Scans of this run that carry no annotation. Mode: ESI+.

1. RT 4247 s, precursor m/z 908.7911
625.544  999
626.630  692
627.616  454
624.574  358
623.504  222
651.658  204
599.514  198
601.548  190
600.608  179
650.564  159

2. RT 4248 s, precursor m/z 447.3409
355.198  999
245.100  929
429.507  784
179.101  756
123.944  702
311.314  676
156.184  608
427.314  463
247.771  417
190.143  335

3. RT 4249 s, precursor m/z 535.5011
97.100  999
111.116  522
95.084  325
109.100  277
123.115  156
135.115  142
121.100  119
211.203  107
125.131  103
137.131  78

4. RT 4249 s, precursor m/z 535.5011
307.274  999
289.189  289
251.211  133
123.011  124
281.316  117
219.231  109
237.186  104
193.169  103
269.203  92
163.139  87

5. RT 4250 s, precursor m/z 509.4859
281.178  999
155.200  758
225.286  671
211.234  589
290.308  512
269.324  466
263.182  458
169.171  380
137.047  364
123.160  272

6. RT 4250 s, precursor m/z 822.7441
549.480  999
184.071  679
523.465  619
577.510  568
551.495  306
95.084  247
109.100  147
123.115  128
239.234  107
265.249  105

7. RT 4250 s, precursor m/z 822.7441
549.446  999
577.598  812
523.547  678
551.629  472
805.670  151
495.482  67
521.641  57
579.466  40
524.547  34
786.728  27

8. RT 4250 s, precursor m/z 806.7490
184.078  999
789.674  799
550.546  489
750.416  293
185.024  274
549.750  243
561.594  241
535.603  238
788.584  165
539.605  163

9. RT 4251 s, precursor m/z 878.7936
579.523  999
578.620  859
819.625  518
605.638  516
861.849  394
566.608  359
577.563  311
565.692  278
538.571  213
623.610  210

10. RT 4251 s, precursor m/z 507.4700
507.470  999
97.100  996
111.115  565
95.084  260
109.100  212
125.131  138
183.172  111
123.115  107
121.100  75
135.115  66

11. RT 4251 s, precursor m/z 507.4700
307.265  999
289.265  362
205.225  149
134.990  142
123.109  123
121.104  122
247.292  119
225.216  112
149.181  105
179.140  87

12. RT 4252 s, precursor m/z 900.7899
883.795  999
601.565  402
577.572  357
627.595  326
603.657  287
599.607  149
551.631  123
865.914  119
605.577  109
575.612  72

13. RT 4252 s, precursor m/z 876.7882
577.511  999
603.526  485
95.084  183
265.249  175
109.100  112
135.115  87
121.100  84
97.100  77
239.233  69
123.115  66

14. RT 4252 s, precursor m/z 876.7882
577.586  999
603.559  285
859.923  180
841.980  97
631.727  89
817.601  84
576.756  78
819.030  73
605.609  70
578.598  67

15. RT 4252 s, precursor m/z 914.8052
616.529  999
618.545  652
602.515  635
615.527  459
95.084  456
109.100  385
617.543  316
601.512  306
121.100  277
135.115  248

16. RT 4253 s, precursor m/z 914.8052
898.932  999
616.624  823
618.716  292
602.558  242
617.668  174
590.540  153
601.583  150
897.951  137
604.778  118
772.789  114

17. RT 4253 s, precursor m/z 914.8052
615.527  999
617.543  684
601.512  624
95.085  371
109.100  260
121.100  217
135.115  202
629.542  201
265.249  191
589.512  158

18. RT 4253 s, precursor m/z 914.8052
897.858  999
615.826  447
601.665  321
617.698  268
673.590  198
633.108  151
873.921  145
585.647  139
535.699  138
570.550  130

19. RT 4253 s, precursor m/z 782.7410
723.566  999
509.502  551
537.697  425
764.925  310
523.416  268
765.921  255
551.712  254
724.513  185
711.271  158
211.233  153

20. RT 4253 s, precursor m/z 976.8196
631.557  999
95.084  546
109.100  417
121.100  351
135.115  314
91.053  291
93.069  278
131.084  258
649.510  257
677.540  228

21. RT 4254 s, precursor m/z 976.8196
631.602  999
959.775  389
649.516  126
677.621  117
629.616  75
655.587  70
311.170  47
675.602  42
941.877  39
293.233  25

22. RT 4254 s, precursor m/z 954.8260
655.549  999
654.545  819
604.530  650
605.532  639
95.084  597
121.100  442
135.115  414
109.100  395
265.249  304
93.069  272

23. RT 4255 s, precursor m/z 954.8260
937.854  999
655.603  268
654.600  193
604.601  169
605.585  169
936.885  104
919.965  71
627.584  62
653.704  61
603.592  59

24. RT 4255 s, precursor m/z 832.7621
576.408  999
184.058  960
604.827  813
804.109  743
575.586  717
480.168  628
659.554  601
593.892  579
547.707  385
402.767  367

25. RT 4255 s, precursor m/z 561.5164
97.100  999
111.116  513
95.084  326
109.100  230
121.100  162
123.115  143
135.115  137
125.131  127
237.219  97
137.131  81

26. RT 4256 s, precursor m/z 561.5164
307.269  999
289.225  450
135.133  213
149.133  137
163.173  120
295.292  114
177.169  108
137.052  104
205.227  97
237.170  87

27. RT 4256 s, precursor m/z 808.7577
750.642  999
671.058  938
533.512  922
529.490  662
535.644  545
749.525  446
468.534  422
532.386  408
446.461  393
806.399  390

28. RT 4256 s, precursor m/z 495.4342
95.084  999
109.100  756
383.136  348
123.115  229
327.074  209
439.197  200
97.100  155
495.432  115
183.172  94
137.130  47

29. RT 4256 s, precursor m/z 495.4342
439.227  999
239.210  960
183.198  754
211.125  541
109.121  330
123.153  233
137.016  196
440.379  172
221.250  144
165.203  103

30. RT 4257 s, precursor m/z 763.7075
563.646  999
507.516  647
535.532  456
495.560  317
591.609  239
481.519  181
384.713  180
251.245  178
508.261  138
739.136  133

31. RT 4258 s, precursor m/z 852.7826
184.071  999
579.517  731
578.515  616
553.503  449
552.500  430
793.600  260
95.084  176
109.100  159
577.511  145
146.980  142

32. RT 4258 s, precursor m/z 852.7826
579.550  999
578.544  765
552.542  568
553.514  547
577.549  218
551.544  170
835.925  165
793.610  99
607.605  85
606.671  45

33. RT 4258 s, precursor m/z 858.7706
600.636  999
601.443  810
602.518  781
528.562  724
576.575  718
579.713  630
527.438  525
529.614  524
311.345  507
229.261  427

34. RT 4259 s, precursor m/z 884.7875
601.623  999
628.622  756
866.833  738
602.545  730
600.523  703
627.640  526
599.570  318
626.683  310
551.631  160
552.693  114

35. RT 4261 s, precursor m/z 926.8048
577.510  999
605.542  909
95.084  908
627.525  879
653.540  592
109.100  562
339.285  535
203.177  529
121.100  431
119.084  387

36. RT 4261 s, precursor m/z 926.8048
909.813  999
605.589  466
627.593  260
577.567  235
653.622  205
603.658  178
625.638  149
891.829  78
579.557  54
655.488  38

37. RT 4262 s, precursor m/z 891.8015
650.717  999
562.642  862
561.694  610
611.567  524
649.634  520
652.626  442
874.838  318
576.614  261
874.132  252
559.465  232

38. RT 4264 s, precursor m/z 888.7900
589.510  999
615.526  519
577.509  489
95.084  465
603.526  461
591.526  452
109.100  302
135.115  258
121.100  235
265.249  221

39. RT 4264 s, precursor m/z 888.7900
577.641  999
605.620  814
606.704  492
871.189  475
604.529  394
591.650  347
578.423  304
589.713  289
871.914  269
587.540  164

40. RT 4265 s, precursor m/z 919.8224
577.564  999
637.557  791
859.809  512
902.788  464
603.549  374
635.634  298
623.661  273
620.619  258
639.714  186
604.364  157

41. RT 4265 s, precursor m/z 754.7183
215.222  999
291.704  993
730.776  742
418.272  722
713.869  600
540.771  588
326.211  338
325.346  325
150.191  278
718.570  267

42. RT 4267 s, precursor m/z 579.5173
95.084  999
109.100  651
579.519  612
97.100  407
121.100  308
123.115  299
135.115  291
96.088  258
110.103  215
111.116  184

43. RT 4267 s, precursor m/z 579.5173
266.268  999
265.257  847
239.207  505
240.191  472
267.269  411
322.302  239
248.211  219
247.192  179
241.286  171
321.335  138

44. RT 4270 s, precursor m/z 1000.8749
341.666  999
962.836  846
559.406  773
806.811  769
904.917  743
731.489  716
810.513  679
330.066  677
984.801  674
688.805  573

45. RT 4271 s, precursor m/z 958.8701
674.651  999
676.661  921
675.679  608
940.479  544
648.543  412
628.630  406
574.410  359
900.538  344
673.519  343
898.890  331

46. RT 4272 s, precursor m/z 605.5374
605.538  999
95.085  512
109.100  340
97.100  287
121.100  277
135.115  268
265.249  182
123.115  163
111.116  145
266.253  140

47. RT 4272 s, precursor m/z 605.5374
265.254  999
266.232  728
267.214  300
293.244  237
247.198  233
531.595  227
321.349  207
248.255  204
322.279  196
530.597  159

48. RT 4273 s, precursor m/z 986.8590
578.630  999
604.653  976
968.201  776
969.897  496
603.519  478
969.073  399
926.359  349
653.691  306
704.138  257
715.131  252

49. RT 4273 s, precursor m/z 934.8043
917.826  999
589.618  650
651.519  492
652.597  243
635.636  158
625.642  157
623.474  116
649.635  116
653.661  85
626.651  84

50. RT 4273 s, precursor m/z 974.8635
956.737  999
606.238  645
718.520  505
438.229  503
437.240  502
717.559  435
577.615  378
782.467  242
492.356  218
874.843  205

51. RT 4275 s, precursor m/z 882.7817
184.071  999
185.074  120
579.521  35
600.495  28
601.501  26
124.998  24
578.511  22
626.510  13
604.530  11
605.541  11

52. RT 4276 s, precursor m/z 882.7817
600.560  999
601.557  777
599.700  431
626.623  399
627.553  340
625.661  146
184.064  146
598.603  120
578.670  114
579.619  86

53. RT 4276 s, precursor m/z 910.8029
184.071  999
185.075  145
606.538  83
627.507  76
605.521  61
626.511  58
186.079  50
604.540  40
337.233  40
95.949  39

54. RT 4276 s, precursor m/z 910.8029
627.607  999
626.541  726
893.835  638
628.598  477
629.642  431
625.627  264
564.609  224
565.667  208
892.702  177
601.584  132

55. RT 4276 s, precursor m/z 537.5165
95.084  999
109.100  662
282.275  480
97.100  370
297.275  366
123.116  292
239.233  283
137.131  206
299.058  177
99.116  173

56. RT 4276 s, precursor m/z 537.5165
281.274  999
297.274  945
225.275  610
309.341  309
99.115  289
355.161  281
365.373  276
207.118  254
316.157  240
507.174  222

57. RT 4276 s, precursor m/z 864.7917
565.511  999
577.511  912
591.526  886
95.084  345
109.100  260
97.100  180
123.115  158
265.249  145
239.234  126
605.541  125

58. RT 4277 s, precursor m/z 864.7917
605.844  999
293.259  938
609.501  931
607.382  542
269.080  491
369.316  444
825.665  406
769.469  392
573.513  339
539.667  319

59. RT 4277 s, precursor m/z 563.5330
97.100  999
95.084  636
109.100  453
111.116  362
121.100  297
135.115  250
123.115  162
149.130  124
107.084  111
247.238  74

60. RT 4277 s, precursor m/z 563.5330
281.251  999
307.348  518
225.174  349
563.534  319
323.287  311
265.288  250
289.259  220
263.271  217
321.345  121
169.160  119

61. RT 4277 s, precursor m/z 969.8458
969.838  999
951.907  284
951.022  173
659.741  72
713.674  72
952.914  61
712.490  50
933.178  48
763.643  45
249.147  43

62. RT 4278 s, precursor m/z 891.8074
311.233  999
592.529  613
604.529  324
591.527  306
293.223  245
95.084  199
109.100  174
563.536  155
265.248  146
121.100  122

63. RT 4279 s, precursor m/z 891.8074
563.569  999
592.580  686
891.820  368
591.593  328
609.583  287
604.575  269
311.225  238
874.927  168
649.516  167
603.581  142

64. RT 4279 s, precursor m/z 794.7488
184.036  999
776.899  634
521.319  524
577.705  469
734.633  368
735.690  363
495.484  314
376.307  275
307.344  269
555.434  205

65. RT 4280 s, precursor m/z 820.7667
184.071  999
521.445  141
549.479  127
547.464  73
286.046  62
756.763  61
373.718  61
356.783  55
243.997  53
785.771  53

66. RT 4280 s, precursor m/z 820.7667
789.101  999
674.630  682
549.555  591
537.521  460
634.537  418
567.460  354
521.570  305
814.015  292
465.540  210
332.106  203

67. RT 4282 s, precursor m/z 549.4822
549.480  999
95.084  856
109.100  578
97.100  397
121.100  370
135.115  360
123.115  343
111.116  246
137.131  179
149.131  176

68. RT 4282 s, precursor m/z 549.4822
265.213  999
313.260  950
237.204  887
211.196  413
239.250  331
219.176  276
475.530  271
135.048  236
247.190  211
123.064  205

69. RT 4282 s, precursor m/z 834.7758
184.071  999
185.074  302
186.075  245
721.030  75
713.650  69
442.976  64
597.477  57
743.928  56
106.997  55
601.654  52

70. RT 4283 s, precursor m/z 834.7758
819.981  999
579.691  982
684.715  932
697.800  723
220.808  592
465.896  439
687.906  402
259.993  383
766.018  282
781.242  279

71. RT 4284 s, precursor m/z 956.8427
657.565  999
95.084  688
656.560  624
109.100  549
121.100  437
135.115  396
629.536  339
603.523  334
659.580  297
265.250  286

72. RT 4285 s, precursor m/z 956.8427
939.874  999
657.669  284
656.652  178
921.959  118
629.654  98
659.628  93
605.572  76
633.718  75
631.698  74
655.606  74

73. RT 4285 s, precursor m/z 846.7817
184.081  999
594.429  614
828.840  589
590.752  378
185.053  330
492.442  330
516.689  275
723.936  275
483.162  260
185.779  205

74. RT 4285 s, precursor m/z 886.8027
184.071  999
95.084  190
109.100  108
289.248  86
574.521  80
545.485  79
546.489  79
528.480  71
556.509  69
97.100  67

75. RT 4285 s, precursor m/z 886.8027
602.596  999
630.671  972
868.888  884
604.591  778
601.597  587
629.526  510
603.627  437
555.591  226
556.618  124
632.743  115

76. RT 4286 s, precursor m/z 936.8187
184.071  999
311.290  211
313.248  168
185.075  128
228.236  97
761.852  96
808.147  96
447.280  93
235.036  88
519.864  85

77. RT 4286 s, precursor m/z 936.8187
919.868  999
589.568  276
653.616  226
652.611  186
591.570  186
651.534  172
637.592  159
590.615  138
918.917  83
654.561  71

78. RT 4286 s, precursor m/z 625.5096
95.084  999
91.053  802
119.084  576
105.069  552
93.069  543
121.100  521
109.100  499
133.100  374
131.084  369
107.084  355

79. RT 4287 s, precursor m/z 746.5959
728.353  999
701.856  540
184.068  455
727.330  351
488.379  337
291.116  324
491.417  256
461.505  243
286.988  221
231.283  214

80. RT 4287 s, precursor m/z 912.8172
184.071  999
628.530  337
95.084  323
109.100  254
289.249  227
656.560  178
121.100  159
290.252  157
572.504  146
123.115  136

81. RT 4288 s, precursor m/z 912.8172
894.800  999
628.589  610
630.600  544
656.580  368
627.574  317
629.609  253
655.702  172
602.651  130
601.730  88
572.523  74

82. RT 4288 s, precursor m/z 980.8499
681.573  999
95.084  577
603.527  559
109.100  413
121.100  396
135.115  342
265.249  311
631.558  273
683.589  270
653.541  243

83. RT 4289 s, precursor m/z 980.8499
963.820  999
681.613  482
603.583  136
631.611  129
945.974  98
653.680  77
683.687  76
635.699  43
634.614  41
633.911  40

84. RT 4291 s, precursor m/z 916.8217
618.546  999
604.530  450
617.542  419
603.526  226
95.084  207
265.249  175
109.100  162
135.115  155
121.100  149
590.515  132

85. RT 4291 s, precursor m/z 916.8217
618.602  999
604.577  530
617.624  460
900.844  443
916.826  309
603.485  260
590.559  144
632.642  96
589.493  75
631.631  71

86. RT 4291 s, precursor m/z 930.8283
913.792  999
631.655  473
629.640  249
603.553  223
630.712  163
895.891  158
605.618  143
604.579  126
607.665  118
628.554  113

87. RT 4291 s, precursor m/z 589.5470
97.100  999
111.116  474
95.084  430
109.100  323
121.100  230
135.115  226
123.115  136
149.130  118
125.131  103
265.249  92

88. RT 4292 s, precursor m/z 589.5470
589.549  999
307.265  601
265.203  381
251.223  338
289.320  287
339.347  194
247.207  160
233.183  156
135.055  126
515.680  125

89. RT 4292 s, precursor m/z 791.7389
229.213  999
257.244  654
184.071  611
97.100  599
111.116  349
95.084  151
109.100  109
185.074  84
103.074  72
123.115  67

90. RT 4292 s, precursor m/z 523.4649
523.465  999
95.084  898
109.100  660
123.115  376
97.100  254
211.203  243
111.116  170
239.234  167
137.131  166
151.146  60

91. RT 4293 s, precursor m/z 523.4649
239.230  999
211.132  902
123.136  217
137.099  170
109.123  151
221.250  59
151.183  42
165.100  35
111.075  35
97.105  30

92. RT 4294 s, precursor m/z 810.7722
793.837  999
537.469  384
565.619  190
551.634  177
792.879  174
536.462  156
523.640  121
535.469  119
510.839  102
539.468  100

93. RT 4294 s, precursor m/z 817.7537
184.071  999
97.100  491
111.116  262
95.085  221
109.100  180
257.244  177
229.213  151
185.074  115
125.131  113
135.115  107

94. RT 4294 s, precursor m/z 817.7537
561.543  999
589.559  810
563.539  670
535.541  610
549.543  276
575.510  146
799.844  97
293.274  71
321.325  56
543.563  51

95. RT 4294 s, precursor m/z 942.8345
643.557  999
95.084  419
645.574  366
629.543  362
603.526  339
109.100  294
615.527  256
617.543  251
121.100  241
135.115  218

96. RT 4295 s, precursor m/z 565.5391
97.100  999
95.084  946
109.100  591
111.115  477
123.115  310
98.103  307
137.131  153
112.119  138
239.233  114
135.115  110

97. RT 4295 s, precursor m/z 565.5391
308.309  999
290.261  625
309.265  537
282.244  535
307.327  529
239.243  388
289.170  343
137.150  267
123.061  240
291.223  225

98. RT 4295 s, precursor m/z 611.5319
295.296  999
369.272  892
371.275  682
281.328  639
225.275  428
307.328  355
269.241  278
213.182  258
329.331  228
263.304  221

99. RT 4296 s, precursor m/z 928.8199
605.542  999
627.526  985
629.542  791
579.527  685
95.085  659
655.557  560
109.100  456
121.100  405
341.301  359
135.115  346

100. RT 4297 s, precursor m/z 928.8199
911.845  999
605.621  562
627.567  448
629.562  300
579.585  266
655.673  245
603.554  132
893.817  125
631.610  91
601.493  62

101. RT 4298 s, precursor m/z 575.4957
95.084  999
121.100  739
109.100  642
135.115  637
575.496  487
97.100  486
123.115  333
149.131  321
93.069  286
107.084  260

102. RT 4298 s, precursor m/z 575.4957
265.225  999
237.158  728
339.299  687
501.473  599
319.306  431
313.259  351
263.205  306
321.314  280
135.022  269
247.264  231

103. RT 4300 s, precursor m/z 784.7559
766.637  999
184.058  685
468.551  613
768.193  520
593.869  443
643.535  406
712.783  391
433.225  356
724.706  312
541.446  298

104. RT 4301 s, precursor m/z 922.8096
591.674  999
565.577  636
639.670  596
905.216  449
680.516  384
904.023  364
883.816  352
641.750  345
654.614  302
699.003  271

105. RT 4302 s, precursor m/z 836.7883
819.921  999
563.654  564
565.551  397
537.560  383
564.609  244
562.592  240
538.694  203
539.576  180
536.626  170
819.282  155

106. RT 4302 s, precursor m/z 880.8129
184.071  999
607.549  498
606.544  369
579.519  298
578.514  248
581.534  247
580.530  201
95.084  141
552.499  117
109.100  115

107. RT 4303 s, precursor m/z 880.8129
607.590  999
579.563  799
606.593  793
578.581  603
580.558  573
581.536  525
552.564  331
553.504  282
863.740  274
577.652  190

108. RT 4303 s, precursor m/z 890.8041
591.526  999
617.543  476
577.512  381
95.085  336
589.510  315
603.526  263
605.543  258
109.100  251
265.250  162
97.100  161

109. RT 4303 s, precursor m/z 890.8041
606.149  999
632.673  740
634.717  731
579.646  542
606.829  485
874.046  475
564.701  471
617.511  407
603.525  317
608.662  266

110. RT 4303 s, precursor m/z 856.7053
184.066  999
524.311  744
600.619  654
614.703  321
838.890  315
615.740  289
744.835  271
513.432  249
588.568  225
585.730  218

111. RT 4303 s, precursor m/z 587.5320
97.100  999
95.085  547
111.116  499
109.100  385
587.533  308
123.115  221
121.100  152
135.115  100
137.131  98
93.069  83

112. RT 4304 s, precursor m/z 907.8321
607.548  999
184.071  881
608.550  871
579.517  624
606.542  584
580.520  479
634.568  438
633.562  426
95.084  357
109.100  318

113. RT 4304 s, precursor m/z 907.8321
607.593  999
608.598  768
606.591  758
579.578  715
890.786  548
580.547  400
578.578  395
605.590  370
633.595  368
634.590  366

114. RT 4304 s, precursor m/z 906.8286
607.549  999
606.546  926
578.515  596
633.565  572
579.517  556
605.538  480
632.561  378
95.084  354
109.100  233
604.531  203

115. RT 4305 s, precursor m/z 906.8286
607.593  999
606.601  888
578.596  559
579.585  540
605.601  512
889.846  503
633.630  382
632.648  291
604.601  246
577.581  195

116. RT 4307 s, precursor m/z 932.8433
633.565  999
632.561  964
604.530  555
605.533  489
95.084  288
631.557  205
265.250  198
109.100  180
266.253  169
135.115  159

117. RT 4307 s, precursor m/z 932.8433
633.581  999
632.607  828
605.579  538
604.571  535
915.845  504
631.629  195
603.569  166
606.555  38
661.684  36
659.657  35

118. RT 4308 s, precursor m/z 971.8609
954.896  999
953.826  515
909.449  375
905.733  244
673.711  241
578.710  237
952.976  184
936.991  173
729.637  171
763.870  163

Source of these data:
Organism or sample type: Homo sapiens
Instrument: LTQ Orbitrap Velos
Sample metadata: treatment: mock infection; material: cultured lung cells, lipid extract; strain: Calu-3; time: 24 h; extract: MPLEx chloroform/methanol, organic phase (lipids); method: lipidomics LC-MS/MS, positive mode, C18 column, LTQ Orbitrap Velos
Study: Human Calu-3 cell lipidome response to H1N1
